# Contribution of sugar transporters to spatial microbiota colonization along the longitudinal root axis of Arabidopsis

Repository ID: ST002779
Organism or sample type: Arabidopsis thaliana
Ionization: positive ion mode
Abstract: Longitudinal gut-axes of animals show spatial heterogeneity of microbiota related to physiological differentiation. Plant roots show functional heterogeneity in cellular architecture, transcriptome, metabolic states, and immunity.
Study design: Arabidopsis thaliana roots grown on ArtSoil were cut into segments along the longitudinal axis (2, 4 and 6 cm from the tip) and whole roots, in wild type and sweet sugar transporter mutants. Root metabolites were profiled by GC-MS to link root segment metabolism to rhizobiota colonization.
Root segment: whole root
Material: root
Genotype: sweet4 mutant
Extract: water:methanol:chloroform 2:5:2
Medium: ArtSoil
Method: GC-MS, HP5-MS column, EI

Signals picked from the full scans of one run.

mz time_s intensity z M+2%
129.0 542 1.2e4 - -
116.0 542 8.1e3 - -
218.1 542 5.5e3 - -
61.0 542 4.3e3 - -
143.0 542 2.8e3 - -
173.0 542 1.1e4 - -
145.0 542 3.2e3 - -
114.9 542 3.1e3 - -
262.0 542 2.9e3 - -
113.0 542 2.8e3 - -
183.0 543 3.9e3 - -
156.1 543 2.8e3 - -
81.0 545 2.7e3 - -
325.0 546 2.3e4 1 24
431.1 546 1.7e4 1 11
207.0 546 6.7e3 - -
310.9 546 3.1e3 1 25
191.0 546 2.8e3 - -
240.0 546 2.7e3 1 20
116.0 547 4.9e3 - -
84.1 548 4.6e3 - -
155.1 548 3.1e3 - -
83.0 548 3.0e3 - -
71.1 548 1.9e4 - -
85.1 548 1.4e4 - -
113.1 548 5.8e3 1 -
70.1 548 4.4e3 - -
99.1 548 4.2e3 - -
254.1 549 5.0e3 1 15
180.0 549 4.0e3 1 10
129.0 551 3.5e3 - -
85.1 554 4.2e3 - -
71.1 554 5.7e3 - -
227.0 556 1.7e4 1 6
100.0 556 7.4e3 - -
202.0 556 4.4e3 1 20
186.0 556 3.5e3 1 -
133.0 557 5.8e3 - -
102.0 557 4.4e3 - -
307.1 557 2.8e3 - -
189.1 557 1.5e4 1 18
292.1 557 1.3e4 1 13
103.0 557 8.1e3 - -
205.1 557 4.7e3 1 -
117.0 557 7.8e3 - -
101.0 557 5.8e3 - -
116.0 558 5.2e3 - -
184.0 560 1.9e4 1 7
174.0 560 3.8e3 - -
86.0 560 3.6e3 - -
285.1 560 6.5e3 1 11
256.0 561 4.9e3 - -
255.1 561 4.7e3 - -
99.0 561 4.3e3 - -
241.1 561 8.7e3 1 13
143.0 562 5.1e3 - -
103.0 565 6.4e3 - -
221.1 567 1.2e4 1 15
281.0 567 6.9e3 1 19
267.0 567 6.3e3 - -
355.1 567 5.5e3 1 28
443.1 567 4.2e3 - -
217.1 568 6.8e3 - -
213.1 568 3.3e3 1 -
132.0 570 1.2e4 - -
81.0 571 6.9e3 - -
171.0 571 3.3e3 - -
85.1 571 2.3e4 - -
114.1 571 2.1e4 - -
84.1 571 2.0e4 - -
110.1 571 1.5e4 - -
95.1 571 1.5e4 - -
70.1 571 1.3e4 - -
96.1 571 1.3e4 - -
82.1 571 1.2e4 - -
67.1 571 7.3e3 - -
157.1 571 7.1e3 1 -
86.1 571 5.1e3 - -
201.1 571 2.4e4 1 3
185.0 571 2.7e3 - -
240.1 572 2.8e3 - -
256.1 573 1.2e4 1 9
255.1 573 4.6e3 - -
182.1 573 2.8e3 - -
91.0 576 5.2e3 - -
151.0 576 2.9e3 - -
217.2 576 2.6e4 - -
72.1 576 2.1e4 - -
119.0 576 1.8e4 1 6
193.0 576 1.6e4 1 10
159.1 576 5.8e3 - -
143.0 576 5.1e3 - -
160.0 576 4.1e3 - -
145.0 576 3.7e3 - -
115.1 576 2.4e4 - -
174.0 576 2.2e4 - -
191.1 576 1.8e4 1 -
163.1 576 1.8e4 1 11
172.1 576 1.7e4 - -
146.1 576 1.6e4 - -
